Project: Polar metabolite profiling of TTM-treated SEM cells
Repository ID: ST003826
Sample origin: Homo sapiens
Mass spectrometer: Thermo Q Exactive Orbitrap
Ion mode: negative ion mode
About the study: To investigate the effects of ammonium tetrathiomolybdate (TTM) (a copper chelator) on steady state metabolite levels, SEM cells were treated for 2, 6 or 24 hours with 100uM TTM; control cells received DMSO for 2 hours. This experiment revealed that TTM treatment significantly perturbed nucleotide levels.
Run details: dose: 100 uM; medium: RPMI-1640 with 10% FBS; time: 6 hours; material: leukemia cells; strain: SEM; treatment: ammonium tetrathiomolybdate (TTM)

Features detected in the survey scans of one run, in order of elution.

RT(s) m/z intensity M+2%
649 537.052 4.9e5 -
649 744.084 3.4e5 -
649 432.046 3.0e5 -
649 609.074 2.6e5 -
649 280.993 2.6e5 -
649 146.024 2.0e5 -
650 192.023 1.8e6 -
650 527.068 1.7e6 -
650 365.016 1.1e6 -
650 88.988 1.1e6 -
650 272.040 9.0e5 -
650 282.054 3.8e5 -
650 213.040 3.4e5 -
650 408.046 3.2e5 -
650 509.057 3.1e5 -
650 427.984 2.5e5 -
652 295.066 1.8e6 -
652 184.025 9.3e5 -
652 282.019 3.7e5 -
652 124.040 2.7e5 -
653 111.008 1.3e6 -
653 109.040 8.1e5 -
653 526.071 4.5e5 -
653 346.056 4.4e5 -
653 440.996 3.1e5 -
653 163.021 3.0e5 -
653 598.102 2.9e5 -
653 364.020 2.8e5 -
653 109.029 2.7e5 -
653 425.093 2.6e5 -
653 452.034 2.1e5 -
654 456.992 3.2e6 -
654 378.036 2.9e6 -
654 173.009 2.0e6 -
654 406.031 1.4e6 -
654 426.981 1.3e6 -
654 240.014 1.2e6 -
654 399.041 8.4e5 -
654 463.053 7.9e5 -
654 310.988 6.4e5 -
654 396.019 5.4e5 -
654 105.757 5.0e5 -
654 438.981 4.5e5 -
654 439.052 4.3e5 -
654 308.062 4.3e5 -
654 528.072 3.3e5 -
654 541.064 2.9e5 -
654 73.029 2.7e5 -
654 381.037 2.6e5 -
654 342.046 2.5e5 -
654 266.059 2.2e5 -
654 713.504 2.0e5 -
655 437.018 3.7e6 -
655 735.980 8.8e5 -
655 152.986 8.2e5 -
655 534.968 8.1e5 -
655 452.992 6.1e5 -
655 193.023 4.8e5 -
655 208.046 3.7e5 -
655 324.057 3.7e5 -
655 543.026 2.3e5 -
656 135.036 1.0e6 -
656 402.994 7.6e5 -
656 306.939 3.5e5 -
656 89.006 3.3e5 -
656 174.040 2.5e5 -
657 135.041 5.1e5 -
657 135.019 4.6e5 -
657 421.996 3.8e5 -
657 334.077 3.0e5 -
657 76.012 2.5e5 -
657 437.004 2.3e5 -
659 495.043 7.6e5 -
659 207.005 7.2e5 -
659 322.077 2.3e5 -
660 435.058 2.1e6 -
660 207.006 7.0e5 -
660 134.047 6.9e5 -
660 479.047 6.9e5 -
660 362.072 3.8e5 -
660 311.051 2.9e5 -
660 182.996 2.0e5 -
661 392.027 1.6e6 -
661 343.030 5.9e5 -
661 491.048 5.1e5 -
661 135.071 5.0e5 -
661 429.051 3.2e5 -
661 362.017 3.2e5 -
661 112.937 3.1e5 -
661 243.062 3.0e5 -
661 143.035 2.7e5 -
661 418.100 2.3e5 -
662 276.043 5.5e5 -
662 434.061 4.6e5 -
662 197.982 3.0e5 -
662 483.060 2.6e5 -
662 289.115 2.5e5 -
662 110.991 2.3e5 -
662 193.007 2.0e5 -
663 207.024 4.7e5 -
